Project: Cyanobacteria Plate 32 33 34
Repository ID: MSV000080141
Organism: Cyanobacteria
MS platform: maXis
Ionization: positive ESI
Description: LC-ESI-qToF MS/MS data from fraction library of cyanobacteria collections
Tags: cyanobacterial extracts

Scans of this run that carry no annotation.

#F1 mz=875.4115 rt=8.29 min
>25%: 875.4131
<25%: 133.0660 135.0820 136.0852 173.0946 286.1453 287.1691 325.1793 326.1849 854.4183 871.4550

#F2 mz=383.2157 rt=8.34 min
>25%: 116.0535 172.1151 383.2165
<25%: 173.1196 174.1153

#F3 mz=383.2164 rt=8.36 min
>25%: 172.1156 383.2157
<25%: 116.0535 156.1359 173.1178 174.1126

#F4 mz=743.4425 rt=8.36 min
>25%: 172.1152 383.2148 384.2196
<25%: 116.0525 133.1003 173.1179 174.1173 385.2101 511.3587 599.3489

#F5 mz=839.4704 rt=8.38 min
>25%: 839.4714
<25%: 107.0478 135.0797 136.0856 265.1803 325.1785 326.1868 550.3288 593.3463 818.4841 837.3348

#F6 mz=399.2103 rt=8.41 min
>25%: 399.2114
<25%: 296.2925 297.3007 397.2312

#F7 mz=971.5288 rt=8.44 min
>25%: 135.0808
<25%: 107.0502 119.0697 136.0832 173.0949 189.0889 191.1069 219.0992 285.1466 309.2065 325.1790 326.1874 327.1925 419.2217 420.2246 458.2416 593.3493 594.3505 595.3508 703.3646 704.3619 705.3730 837.4598 838.4583 877.4704 878.4882 971.5270

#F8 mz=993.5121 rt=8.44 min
>25%: 993.5139
<25%: 135.0821 136.0838 309.2038 325.1802 326.1852 399.2084 419.2212 593.3442 594.3409 595.3615 972.5294 990.5857

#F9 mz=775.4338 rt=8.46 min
>25%: 399.2131
<25%: 400.2151 401.2093

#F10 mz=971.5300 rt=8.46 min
>25%: 135.0808 593.3443
<25%: 95.0512 107.0502 136.0843 173.0968 189.0847 191.1057 209.1204 235.1349 253.1461 267.1369 309.2065 310.2141 325.1788 326.1832 419.2223 420.2245 421.2285 457.2414 594.3441 595.3517 703.3624 704.3607 705.3768 837.4597 877.4888 971.5264

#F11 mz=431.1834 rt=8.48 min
>25%: 431.1835
<25%: 108.0778 137.0787 150.0895 150.1269 152.0662 156.1382 210.0922 228.0987 243.0739 244.0818 261.0818 262.0913

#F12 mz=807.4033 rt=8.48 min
>25%: 431.1830
<25%: 156.1404 243.0725 399.2084 432.1860 433.1814

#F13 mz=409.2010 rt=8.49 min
>25%: 156.1386 409.1998
<25%: 157.1424

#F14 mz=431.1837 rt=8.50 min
>25%: 431.1828
<25%: 108.0457 108.0759 137.0811 150.0887 150.1258 152.0674 156.1387 163.0921 178.1219 194.1159 210.0936 211.0946 211.1147 243.0707 244.0822 367.2370 397.2971 411.3614

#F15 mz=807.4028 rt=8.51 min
>25%: 431.1826 432.1863
<25%: 184.0742 243.0708 244.0825 367.2426 367.3046 399.2068 409.2067 433.1782 434.1807 435.1703

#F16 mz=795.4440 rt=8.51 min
>25%: 795.4438
<25%: 135.0808 184.0730 266.1796 345.1125 431.1800 432.1808 550.3193 551.3253 560.2878 649.3121

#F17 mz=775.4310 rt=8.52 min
>25%: 135.0805 265.1781 399.2104 549.3192 550.3237
<25%: 131.1051 136.0827 147.0755 156.1410 159.0800 161.0937 173.0942 174.0975 175.1113 191.1051 209.1199 266.1835 325.1797 326.1796 327.1964 400.2103 431.1806 457.2369 549.3871 549.4247 551.3255 755.4475 773.4347

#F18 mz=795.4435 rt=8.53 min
>25%: 795.4445
<25%: 135.0802 265.1761 266.1836 326.1812 550.3220 551.3272

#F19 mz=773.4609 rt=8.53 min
>25%: 135.0808 265.1792 325.1803 549.3216 550.3232
<25%: 107.0512 117.0712 131.1066 136.0830 147.0797 160.0816 161.0988 173.0961 184.0760 191.1060 209.1156 266.1818 326.1792 327.1849 399.2129 457.2291 458.2385 551.3313 593.2740

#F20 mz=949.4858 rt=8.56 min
>25%: 949.4831
<25%: 107.0508 135.0800 136.0824 173.0958 227.0789 265.1795 266.1799 325.1793 326.1881 419.2137 540.2379 541.2817 569.2812 695.1940 703.3526 704.3570 928.5137

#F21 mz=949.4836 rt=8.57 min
>25%: 135.0801 949.4869
<25%: 136.0847 173.0938 227.0825 265.1724 325.1814 326.1892 419.2307 420.2298 550.3231 551.3156 569.2854 593.2803 594.2722 703.3654 704.3669 928.5085 946.4389 947.5625

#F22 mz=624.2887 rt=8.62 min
>25%: 531.2390 559.2289 622.0270 624.2861
<25%: 251.1617 331.9527 351.9628 393.9702 455.9932 459.2219 475.9938 476.2189 477.2328 485.2335 503.2434 515.2398 517.2281 522.2250 532.2405 533.2471 540.0017 549.2462 550.2542 551.2608 552.2662 560.2350 605.2740 606.2796

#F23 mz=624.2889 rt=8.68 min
>25%: 622.0292 624.2888
<25%: 331.9542 353.9555 413.9760 415.9747 455.9886 457.9714 460.2328 475.9905 476.2295 477.2246 477.9838 485.2284 494.0031 503.2981 515.2525 531.2358 532.2457 536.2403 540.0009 550.2496 551.2675 558.0136 559.2296 560.2408 605.2745 606.2815

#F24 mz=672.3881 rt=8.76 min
>25%: 135.0806 581.2886 582.2936
<25%: 107.0484 133.0658 136.0841 143.0863 147.0801 159.0826 161.0954 163.0749 173.0951 174.1015 191.1089 212.1530 285.1492 297.1463 325.1796 326.1865 337.1815 583.2922 599.3181 637.2324 669.5240 672.3926

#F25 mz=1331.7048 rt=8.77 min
>25%: 677.3452 678.3483
<25%: 679.3498

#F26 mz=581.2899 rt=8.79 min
>25%: 135.0805 147.0807 325.1796 581.2869
<25%: 107.0487 117.0694 131.0486 133.0651 136.0831 145.0642 148.0846 161.0962 163.0759 173.0967 191.1057 265.1784 279.1447 281.1534 285.1485 295.1334 297.1477 298.1517 311.1663 326.1822 337.1804 431.2248 549.2510 550.2565

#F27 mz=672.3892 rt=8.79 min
>25%: 135.0801 325.1792 581.2910 582.2921
<25%: 107.0485 133.0645 136.0827 145.0653 147.0791 159.0822 163.0763 164.0786 173.0961 174.0977 175.1111 185.0972 191.1079 285.1502 297.1475 327.1856 427.1780 561.2136 583.2921 598.3099 637.2406 670.2642 670.4167 672.3911

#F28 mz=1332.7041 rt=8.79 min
>25%: 677.3445 678.3467
<25%: 679.3502

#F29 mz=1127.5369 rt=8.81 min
>25%: 535.2704 536.2723 593.2753
<25%: 533.2537 534.2545 537.2740 594.2767

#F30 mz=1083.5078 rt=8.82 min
>25%: 535.2702 536.2739
<25%: 135.0794 227.0812 523.3312 533.2540 534.2610 537.2758 549.2448 593.3411 797.3629

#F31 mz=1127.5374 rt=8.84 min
>25%: 535.2693 536.2746 593.2758
<25%: 533.2523 534.2574 537.2747 592.2563 594.2782 595.2834 1127.5306

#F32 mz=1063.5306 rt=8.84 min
>25%: 135.0798 173.0980 227.0827 229.0809 325.1802 533.2534 535.2697 593.3448
<25%: 107.0473 136.0870 147.0809 191.1053 228.0849 309.2039 326.1820 457.2393 500.3083 511.2283 512.2259 534.2582 536.2722 594.3513 795.3650 796.3722 797.3647 798.3682 877.4843 1063.5378

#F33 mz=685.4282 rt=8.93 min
>25%: 685.4280
<25%: 149.0616 199.1107 377.2314 467.3773

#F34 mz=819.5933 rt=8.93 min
>25%: 200.1634
<25%: 156.1410 172.1152 201.1693 275.1627 327.2284 439.1365 441.1294 685.4285 802.5585 803.5744 819.5953

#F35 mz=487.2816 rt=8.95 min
>25%: 487.2812
<25%: 135.0791 172.0995 173.1003 254.0988 255.1038 485.3449

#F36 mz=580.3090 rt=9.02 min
>25%: 580.3083
<25%: 116.0506 135.0800 156.1392 172.1154 173.1192 187.1168 190.1066 236.0573

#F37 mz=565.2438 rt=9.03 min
>25%: 565.2442
<25%: 173.0807 208.2094 405.2067 420.2344 421.2374 434.2418 447.2219 452.2231 453.2328 461.2322 464.2117 475.2432 477.2591 478.2330 492.2195 493.2195 493.2586 494.2579 503.2424 504.2426 521.2532 522.2680 537.2517 538.2499 546.5222 550.2147 562.4977

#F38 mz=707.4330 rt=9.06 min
>25%: 116.0538 172.1155 220.0817 707.4318
<25%: 173.0948 173.1198 174.1111 205.1290 221.0830 535.3113 536.3233 690.4055 704.3527

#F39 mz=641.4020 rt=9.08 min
>25%: 641.3992
<25%: 255.1111 266.1858 415.1877 560.4967 565.2387 639.2881

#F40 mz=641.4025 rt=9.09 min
>25%: 641.4041
<25%: 135.0829 173.0935 266.1884 415.1921 639.2720 639.3701

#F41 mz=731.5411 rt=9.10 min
>25%: 200.1649
<25%: 116.0514 156.1383 201.1688 233.1891 244.1839 415.1877 714.5129 715.5124 716.5182 731.5422

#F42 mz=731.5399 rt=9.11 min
>25%: 200.1644
<25%: 156.1389 173.0947 201.1662 202.1714 233.0898 677.3495 714.5182 715.5169 731.5433

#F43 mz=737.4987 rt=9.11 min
>25%: 734.4071 737.5005
<25%: 200.1637 201.1681 233.0922 285.2332 534.2608 733.4030 735.4031 735.4541

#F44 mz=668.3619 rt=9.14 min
>25%: 228.1485 299.1973 387.2500 496.2461 668.3620
<25%: 155.0685 157.0625 172.1167 173.0586 213.1608 222.0769 227.1236 229.1502 246.1584 255.1720 300.2025 315.1935 318.1774 320.1574 359.2181 362.2064 376.2232 388.2519 403.2459 404.2484 447.2709 448.2742 497.2468

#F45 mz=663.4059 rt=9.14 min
>25%: 172.1165 220.0820
<25%: 116.0527 173.1169 174.1187 221.0833 222.0820 228.1493 315.1849 387.2503 403.2424 415.1884 496.2499 646.3849 661.3711 663.4060

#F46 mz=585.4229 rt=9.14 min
>25%: 585.4213
<25%: 220.0920 329.2390 523.3846 553.4005 554.4011 555.4076 583.3019

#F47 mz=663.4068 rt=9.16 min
>25%: 116.0520 172.1145 220.0822
<25%: 121.0581 173.0954 173.1181 174.1129 205.1248 221.0845 222.0746 228.1443 293.1711 415.1826 496.2529 535.2789 661.3656 663.3995

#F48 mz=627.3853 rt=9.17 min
>25%: 627.3860
<25%: 461.2278 561.5131 624.0135 625.2471

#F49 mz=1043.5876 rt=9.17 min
>25%: 135.0805 209.1168 251.1642 265.1794 325.1808 493.2549 549.3209
<25%: 136.0837 173.0957 175.1100 191.1071 210.1241 266.1841 326.1846 494.2558 535.3032 536.3077 537.3078 550.3315 609.3193 610.3242 777.4078 819.4451 820.4485 821.4508 822.4359 833.4587 834.4664

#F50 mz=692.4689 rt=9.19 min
>25%: 692.4690
<25%: 200.1633 201.1695 202.1721 415.1882 627.3793 671.4901

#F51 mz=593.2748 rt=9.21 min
>25%: 265.1793 533.2562 591.2601 593.2746
<25%: 135.0804 223.1299 277.1899 449.3031 457.2978 459.2137 460.2263 461.2306 462.2391 473.2209 485.2291 486.2050 489.2235 500.2190 505.2248 515.2413 519.2346 531.2373 532.2427 534.2615 535.2802 536.2592 559.2380 560.2346
